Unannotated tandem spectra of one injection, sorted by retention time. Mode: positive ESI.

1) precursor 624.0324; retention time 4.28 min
351.9576|22
393.9693|46
455.9859|27
475.9921|24
477.9903|44
540.0040|130
541.0049|25
558.0157|53
622.0289|999
624.0352|36

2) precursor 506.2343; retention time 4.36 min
110.0707|320
120.0813|305
129.1015|481
136.0739|999
166.0601|200
215.1353|186
235.1160|391
238.1176|170
283.1418|419
400.1578|190

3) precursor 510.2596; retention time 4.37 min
120.0804|114
129.1027|999
130.1058|139
209.0929|200
213.0879|144
215.1382|186
216.1325|127
226.1183|255
240.1349|225
244.1290|226

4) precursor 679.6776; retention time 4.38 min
129.1022|999
130.1059|270
198.1235|222
226.1161|302
240.1310|245
244.1288|384
344.1313|303
585.2548|225
622.0298|434
679.6710|234

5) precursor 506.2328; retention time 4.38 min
110.0711|368
120.0827|280
129.1007|999
130.1044|261
136.0745|749
187.1100|268
213.0870|309
226.1174|350
235.1175|432
240.1342|335

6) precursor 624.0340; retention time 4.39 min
393.9707|36
413.9770|22
415.9720|25
455.9871|26
475.9936|30
477.9883|62
540.0049|131
558.0157|49
622.0282|999
624.0328|28

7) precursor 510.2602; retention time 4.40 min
104.0529|120
129.1021|999
130.1033|167
139.0840|125
213.0855|214
215.1372|163
216.1332|130
226.1165|254
240.1342|255
244.1262|153

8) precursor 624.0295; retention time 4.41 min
129.1020|28
331.9523|21
393.9705|29
413.9737|30
475.9923|39
477.9875|49
540.0026|128
558.0178|42
622.0283|999
624.0300|30

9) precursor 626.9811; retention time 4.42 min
104.0521|163
120.0810|186
129.1017|999
200.1365|177
207.1130|334
213.0855|242
226.1181|456
244.1296|360
549.2617|230
569.2465|162

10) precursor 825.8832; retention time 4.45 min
104.0548|164
129.1015|999
184.1068|209
226.1198|249
232.1644|284
244.1269|569
348.1937|172
530.1876|184
581.2740|200
825.8890|639

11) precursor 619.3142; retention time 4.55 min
331.9548|201
351.9546|215
393.9708|200
413.9752|325
415.9729|195
455.9832|267
475.9969|210
477.9893|452
540.0026|999
558.0181|507

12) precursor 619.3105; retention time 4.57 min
393.9722|273
413.9778|104
455.9892|236
457.9813|131
475.9935|148
477.9876|289
540.0045|999
541.0059|96
558.0154|248
602.0213|96

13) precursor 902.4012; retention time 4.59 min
120.0810|253
133.0597|160
197.1292|204
214.1557|999
224.1400|179
242.1488|558
277.1199|267
389.2171|219
500.2593|201
518.2557|213

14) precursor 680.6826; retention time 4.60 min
110.0700|291
129.1020|239
130.1045|220
136.0748|260
200.1081|251
226.1564|298
529.2317|227
622.0242|999
635.3234|260
677.7946|204

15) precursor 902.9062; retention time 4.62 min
120.0805|430
129.0644|287
197.1277|255
214.1535|999
242.1500|363
277.1119|283
389.2122|774
643.7917|351
644.2668|248
902.8972|257

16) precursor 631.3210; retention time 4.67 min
120.0788|152
129.1024|999
146.1185|155
187.0696|181
207.1121|171
213.0857|224
226.1192|192
244.1290|356
288.1389|159
569.2607|198

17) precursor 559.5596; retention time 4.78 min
113.0830|319
129.1024|999
130.1078|331
156.0753|346
169.1288|381
175.0852|341
184.1123|301
209.0928|324
226.1144|336
374.1926|274

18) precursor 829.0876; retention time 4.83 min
110.0716|644
201.1222|567
223.1540|838
242.1484|434
251.1498|843
260.1064|736
261.0903|999
278.1160|723
529.2335|559
598.3072|442

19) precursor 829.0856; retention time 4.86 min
173.1281|553
201.1219|387
242.1530|356
251.1488|683
252.1554|361
260.1077|426
261.0917|532
278.1161|999
529.2396|820
530.2364|372

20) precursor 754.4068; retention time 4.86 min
101.0750|109
129.1008|127
167.0762|111
233.1630|107
283.1789|99
382.2510|100
508.2803|122
529.6708|99
699.6519|112
754.4105|999

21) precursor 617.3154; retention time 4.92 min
120.0800|487
129.1008|999
155.0810|508
176.1172|491
220.1103|555
351.9594|585
396.1414|529
426.1810|465
540.0058|935
558.0087|559

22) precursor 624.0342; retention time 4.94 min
289.9460|18
393.9688|22
455.9862|25
475.9945|29
477.9890|74
540.0046|106
541.0044|17
558.0154|47
622.0294|999
624.0312|20

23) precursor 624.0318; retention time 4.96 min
331.9528|27
393.9730|27
413.9747|25
455.9893|36
475.9911|42
477.9879|66
540.0060|135
558.0162|52
622.0295|999
624.0368|21

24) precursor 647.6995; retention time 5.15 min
120.0819|335
129.1010|595
136.0748|588
226.1207|246
226.1554|999
336.1145|579
337.1170|246
430.2750|255
534.3364|322
604.3063|284

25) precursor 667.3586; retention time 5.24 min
120.0826|391
129.1007|481
155.0820|281
202.0826|257
226.1534|264
229.1171|252
230.0783|324
413.1392|259
560.3275|271
622.0258|999

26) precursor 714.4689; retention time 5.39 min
104.0543|441
120.0805|999
129.1022|990
131.1146|554
136.0762|440
149.0731|473
185.0907|495
187.1461|458
215.1365|512
260.1053|729

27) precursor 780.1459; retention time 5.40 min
129.1016|999
136.0759|196
149.0745|240
185.0918|252
187.1460|315
197.1277|206
201.1244|210
242.1498|338
260.1050|636
401.1642|262

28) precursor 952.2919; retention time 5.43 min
129.0999|360
149.0759|297
187.1467|389
215.1373|393
260.1066|999
300.1180|330
373.1904|305
401.1711|374
402.2411|292
508.2809|301

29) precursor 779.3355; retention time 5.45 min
104.0534|443
120.0830|286
129.1020|981
136.0757|477
149.0737|401
157.0971|314
186.1250|291
187.1435|695
260.1080|999
373.1894|381

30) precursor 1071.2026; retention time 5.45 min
104.0552|235
209.1004|251
215.1415|290
232.1059|244
260.1031|999
310.1364|259
557.3101|261
666.3763|340
903.0129|247
1017.0750|254

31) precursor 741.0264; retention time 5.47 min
110.0732|283
120.0801|328
129.0664|336
129.1016|456
136.0763|999
155.0804|277
173.0903|975
201.0882|436
248.1582|289
669.4163|265

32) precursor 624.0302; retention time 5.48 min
393.9683|29
415.9725|32
455.9843|30
475.9920|41
477.9912|58
540.0051|104
541.0073|22
558.0193|50
622.0287|999
624.0372|39

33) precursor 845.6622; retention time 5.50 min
129.1023|999
136.0765|355
149.0741|313
187.1438|817
201.1220|384
215.1382|372
260.1058|800
300.1163|343
344.1787|352
383.1587|352

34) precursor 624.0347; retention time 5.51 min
393.9691|24
415.9698|26
455.9894|27
475.9960|30
477.9911|49
540.0042|122
541.0133|19
558.0146|40
622.0291|999
624.0368|33

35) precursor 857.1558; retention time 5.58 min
129.1021|752
149.0731|329
186.1237|247
187.1411|607
215.1391|255
243.1286|289
260.1042|999
300.1134|309
726.4192|271
743.4209|275

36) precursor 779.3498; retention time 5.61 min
104.0525|432
110.0700|340
120.0788|370
129.1020|999
136.0752|573
187.1420|500
201.1226|361
243.1328|426
260.1050|485
300.1187|393

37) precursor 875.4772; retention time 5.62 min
127.0905|408
129.1024|999
155.0788|475
169.1313|391
226.1185|384
277.1155|484
283.1707|391
331.1617|449
644.3395|418
644.8510|710

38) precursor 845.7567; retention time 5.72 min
104.0515|396
129.1013|999
155.0820|366
186.1261|525
187.1446|396
229.1214|508
240.1285|398
260.1050|579
372.2034|386
494.2456|398

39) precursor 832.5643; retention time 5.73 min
102.0552|379
120.0793|296
129.0655|274
129.1012|999
204.1344|272
215.1413|287
233.1631|218
240.0961|579
329.1442|260
792.4225|296

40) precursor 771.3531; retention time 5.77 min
104.0570|350
120.0789|536
129.1022|999
187.1438|293
197.1239|303
232.1082|258
260.1059|433
401.1675|485
676.8727|236
733.4525|266

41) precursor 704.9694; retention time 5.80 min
110.0698|265
129.1024|999
136.0751|605
149.0727|370
187.1418|472
197.1286|430
201.1249|299
215.1337|345
260.1065|514
644.0369|368

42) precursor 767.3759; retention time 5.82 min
102.0536|241
120.0804|493
129.1028|999
136.0753|357
149.0746|247
150.0747|285
183.1111|258
213.0844|239
260.1084|736
510.8558|241

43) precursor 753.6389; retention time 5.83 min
110.0704|432
129.1009|999
136.0762|400
159.0791|290
159.0966|334
186.1214|321
230.1447|373
260.1051|272
290.1045|282
373.1389|277

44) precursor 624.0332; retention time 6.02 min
393.9696|45
413.9726|25
415.9738|22
455.9869|48
475.9917|25
477.9913|49
540.0056|142
558.0145|55
622.0298|999
624.0312|48

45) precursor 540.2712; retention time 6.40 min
179.0493|234
194.1869|128
196.0857|130
233.1875|999
234.1906|151
235.1177|130
377.1396|140
389.8764|132
397.2514|130
452.9621|145

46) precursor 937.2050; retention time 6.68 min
102.0570|278
120.0784|369
129.1022|999
130.1037|275
136.0741|294
159.0716|311
227.0983|275
233.1555|319
722.6855|278
935.4649|278

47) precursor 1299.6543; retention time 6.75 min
120.0800|999
129.1030|252
136.0746|293
186.0882|229
577.2339|219
937.3333|210
1155.8920|233
1194.4927|237
1244.7126|210
1282.5109|215

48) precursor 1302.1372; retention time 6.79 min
110.0696|331
120.0803|656
129.1018|999
136.0764|359
183.1533|270
211.1454|270
226.1558|315
231.1078|291
266.1553|535
1289.0211|254

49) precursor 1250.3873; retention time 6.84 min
110.0704|319
120.0812|999
129.1010|394
136.0742|461
141.0642|222
187.1088|217
226.1205|361
226.1512|199
334.1408|205
654.8297|192

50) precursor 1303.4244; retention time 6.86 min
120.0804|999
121.0825|444
129.1020|982
136.0743|637
173.0889|511
211.1437|417
226.1165|550
240.1328|424
334.1434|506
666.3865|385

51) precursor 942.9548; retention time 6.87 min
104.0517|519
120.0801|405
129.1014|999
136.0762|489
159.0912|494
171.0776|288
215.1331|357
235.0938|420
260.1012|302
818.4583|284

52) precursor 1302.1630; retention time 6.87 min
110.0709|459
120.0800|999
129.1032|475
136.0758|489
211.1415|346
226.1569|318
439.2555|298
1205.6609|281
1287.1960|311
1298.1376|348

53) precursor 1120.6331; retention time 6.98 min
120.0805|696
129.1025|261
229.0820|300
231.0955|243
235.1085|207
244.0924|999
245.0920|220
246.1075|420
357.1402|643
470.2241|315

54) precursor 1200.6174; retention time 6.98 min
120.0805|515
129.1019|473
136.0752|367
216.0962|332
229.0869|306
244.0919|999
246.1069|466
357.1398|882
357.1722|489
442.2255|347

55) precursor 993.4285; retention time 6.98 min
110.0699|429
120.0800|999
129.1017|719
133.0597|429
136.0761|451
227.0993|432
229.0838|350
244.0917|552
246.1065|413
357.1415|569

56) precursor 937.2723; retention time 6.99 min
104.0536|369
120.0803|995
129.1011|647
136.0751|335
199.1094|348
229.0798|365
229.1204|378
244.0925|999
357.1382|475
357.1800|370

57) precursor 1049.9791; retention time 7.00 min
120.0801|512
136.0751|282
226.0835|210
229.0823|388
241.0837|233
244.0922|999
357.1396|608
358.1431|197
470.2220|276
581.2748|207

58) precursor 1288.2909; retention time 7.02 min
120.0793|351
136.0742|311
229.0822|460
242.1539|271
244.0909|999
246.1089|372
319.1961|275
357.1398|610
470.2227|384
471.2134|269

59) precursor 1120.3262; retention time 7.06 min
120.0799|492
216.0983|273
227.1040|337
229.0810|469
235.1032|265
244.0933|999
246.1078|273
357.1400|674
357.1734|343
470.2237|564

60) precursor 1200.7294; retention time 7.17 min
102.0516|469
120.0790|727
129.1032|712
133.0592|625
227.1034|442
229.0819|858
244.0931|999
246.1075|695
357.1442|630
470.2264|613

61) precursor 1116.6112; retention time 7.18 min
129.1013|381
133.0585|408
136.0741|469
226.0848|391
229.0808|462
244.0900|999
246.1039|630
319.1951|696
357.1415|875
470.2237|699

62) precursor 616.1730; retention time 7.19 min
313.8981|70
441.2477|67
452.8476|75
548.4998|72
554.0229|70
555.1811|69
557.1605|440
558.1699|114
562.3030|67
616.1738|999

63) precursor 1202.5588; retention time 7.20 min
120.0807|435
129.1025|367
228.1307|271
229.0838|303
244.0938|999
246.1059|326
319.1903|364
357.1430|547
358.1421|298
470.2184|281

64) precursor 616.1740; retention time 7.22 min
131.0029|91
289.3182|46
498.1472|123
555.1646|46
556.1597|53
557.1619|475
557.2201|51
558.1671|200
614.1779|70
616.1739|999

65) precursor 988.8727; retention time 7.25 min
120.0804|520
129.1021|999
136.0747|556
199.0718|373
227.1008|387
235.1083|405
244.0901|619
278.1131|319
357.1430|405
470.2162|459

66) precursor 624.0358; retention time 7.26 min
393.9698|30
413.9803|27
415.9713|33
455.9890|30
475.9981|49
477.9861|51
540.0032|134
541.0095|35
558.0142|35
622.0293|999

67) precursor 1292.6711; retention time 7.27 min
101.0730|317
120.0805|320
204.0862|314
216.1005|432
229.0797|430
244.0924|419
319.2009|314
357.1363|999
399.1937|338
470.2298|400

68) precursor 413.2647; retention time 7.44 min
236.9495|138
240.8360|127
248.9709|121
249.9138|138
255.9274|123
262.9185|140
270.9236|127
278.8326|131
308.8444|121
413.2592|999

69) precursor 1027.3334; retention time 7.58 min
120.0796|999
136.0761|276
138.0571|459
183.1411|235
244.1365|269
263.1417|235
425.1952|253
574.3215|358
667.0442|260
737.3715|433

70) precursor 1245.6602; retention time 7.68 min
120.0801|581
136.0740|515
211.1411|403
314.1110|430
326.1700|999
454.2295|467
737.3843|641
850.4660|459
963.5513|395
1034.5891|310

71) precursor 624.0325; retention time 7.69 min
393.9715|72
413.9757|24
415.9712|28
455.9836|25
475.9926|30
477.9854|81
540.0059|120
558.0135|47
622.0278|999
624.0278|37

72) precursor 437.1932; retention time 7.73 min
157.1034|57
176.1396|56
193.9927|110
276.0283|57
281.0070|52
308.9459|57
315.8757|52
321.0646|57
353.0111|52
437.1927|999

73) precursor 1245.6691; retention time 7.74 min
183.1495|999
314.1189|848
326.1682|723
454.2270|516
737.3832|679
738.3930|529
850.4595|899
851.4675|603
963.5398|631
1034.5861|549

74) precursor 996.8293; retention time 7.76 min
120.0803|999
136.0757|447
217.0693|400
242.1491|484
244.0930|549
326.1715|494
355.2280|360
454.2263|382
525.2628|403
850.4704|432

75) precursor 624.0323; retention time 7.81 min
393.9702|24
413.9785|19
455.9859|22
475.9953|25
477.9908|73
540.0065|121
541.0105|25
558.0180|36
622.0286|999
624.0242|28

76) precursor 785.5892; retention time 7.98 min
184.0713|425
203.1035|139
215.1323|142
215.1724|163
273.1262|137
357.2754|999
358.2811|284
582.3517|125
654.6739|140
711.6475|124

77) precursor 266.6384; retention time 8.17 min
104.1068|515
112.9918|493
118.9217|279
125.0005|284
136.9324|526
154.9407|328
162.9467|620
166.0650|292
180.9553|556
184.0720|999

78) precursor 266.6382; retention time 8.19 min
104.1074|485
112.9918|433
118.9206|590
125.0000|342
136.9309|881
154.9399|308
162.9454|608
180.9565|357
184.0720|999
192.9560|382

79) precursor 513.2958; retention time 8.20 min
104.1067|284
136.9305|38
146.9813|253
162.9424|53
184.0762|45
311.2563|222
457.2302|999
458.2344|55
476.3120|49
513.2888|42

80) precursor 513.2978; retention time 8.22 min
104.1067|236
146.9828|263
184.0726|71
311.2571|320
413.2103|72
447.1769|84
457.2295|999
458.2309|129
476.3083|79
483.7513|49

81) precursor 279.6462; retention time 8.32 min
98.9842|237
124.9994|455
135.9224|207
136.9306|377
162.9473|434
166.0652|301
172.9548|245
180.9585|237
184.0739|999
241.1027|237

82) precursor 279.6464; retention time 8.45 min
104.1073|438
112.9905|352
118.9208|350
124.9998|375
136.9301|527
162.9457|680
180.9573|394
184.0736|999
192.9568|348
210.9662|325

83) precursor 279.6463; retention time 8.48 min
104.1076|591
112.9903|330
118.9202|277
125.0006|372
136.9306|697
162.9460|486
166.0617|262
180.9563|415
184.0723|999
192.9568|287

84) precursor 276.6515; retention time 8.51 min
112.9898|153
124.9998|304
131.0022|207
136.9305|192
162.9480|627
184.0732|999
192.9550|241
202.1206|142
210.9684|169
240.0995|268

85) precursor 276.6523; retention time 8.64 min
104.1072|508
112.9918|222
136.9322|283
149.0342|184
154.9433|161
162.9464|496
180.9582|240
184.0720|999
192.9556|191
198.9663|340

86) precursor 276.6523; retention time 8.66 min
104.1066|929
112.9910|744
118.9217|409
136.9324|532
139.0308|409
162.9453|481
180.9528|400
184.0728|999
228.9790|400
240.1007|624

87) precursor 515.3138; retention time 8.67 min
104.1075|455
146.9817|192
162.9472|56
184.0729|95
240.0999|44
313.2737|265
459.2484|999
460.2509|90
478.3284|165
515.3105|75

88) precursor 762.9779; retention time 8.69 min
104.1075|999
184.0730|261
313.2742|164
459.2463|516
478.3268|243
496.3386|156
515.3115|359
515.8149|177
518.3214|433
762.9781|227

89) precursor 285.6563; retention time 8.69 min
104.1072|519
112.9921|373
124.9989|189
136.9313|833
154.9410|284
162.9466|524
180.9563|255
184.0732|999
192.9562|311
210.9678|233

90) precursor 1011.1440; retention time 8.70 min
104.1075|234
459.2475|374
460.2491|71
496.3369|33
510.3542|29
518.3215|999
519.3250|185
520.3263|20
762.9786|21
1011.1502|30

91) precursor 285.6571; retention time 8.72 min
104.1069|495
112.9913|701
118.9203|323
136.9308|638
162.9455|552
180.9571|358
184.0730|999
192.9565|303
198.9702|266
210.9686|314

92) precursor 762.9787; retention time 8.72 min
104.1067|999
184.0729|205
313.2766|122
459.2481|574
460.2481|125
485.7740|184
515.3123|208
515.8160|206
518.3192|482
762.9771|133

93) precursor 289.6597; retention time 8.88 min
104.1062|290
125.0007|306
136.9321|360
170.9146|320
180.9561|277
184.0737|999
192.9597|285
198.9641|315
240.0997|319
259.0146|281

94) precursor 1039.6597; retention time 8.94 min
104.1073|736
184.0738|316
459.2492|441
485.2615|353
518.3210|861
519.3204|259
522.3539|935
544.3342|999
545.3385|205
1039.6610|295

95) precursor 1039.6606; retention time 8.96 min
104.1077|689
459.2428|203
485.2622|296
486.2637|156
518.3199|999
519.3245|332
522.3585|479
544.3360|963
545.3367|275
1039.6643|317

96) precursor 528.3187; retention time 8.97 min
104.1075|999
180.9590|343
184.0716|504
240.0965|438
334.9627|272
475.2140|539
478.3269|285
504.3371|303
518.3087|272
525.3578|300

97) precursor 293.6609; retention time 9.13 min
104.1055|621
112.9896|881
118.9205|625
125.0011|503
136.9308|892
154.9422|468
162.9460|512
180.9586|477
184.0737|999
192.9588|365

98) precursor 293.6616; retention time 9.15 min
104.1064|326
112.9897|549
118.9204|329
124.9977|611
136.9325|576
154.9423|522
162.9460|554
180.9568|583
184.0717|999
198.9695|579

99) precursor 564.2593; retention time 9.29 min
136.9281|311
184.0722|413
228.9780|358
344.0964|268
459.2154|905
468.2237|542
477.2275|999
478.2416|311
495.2406|395
534.2512|397

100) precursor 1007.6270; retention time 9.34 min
184.0720|137
216.0605|85
310.3092|96
341.3037|989
342.3072|268
421.2744|154
464.3101|294
482.3220|999
483.3260|416
524.3705|139

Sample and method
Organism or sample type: Mus musculus
Acquired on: maXis
Preparation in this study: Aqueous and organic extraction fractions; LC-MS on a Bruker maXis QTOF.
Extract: aqueous
Title: Mouse dataset
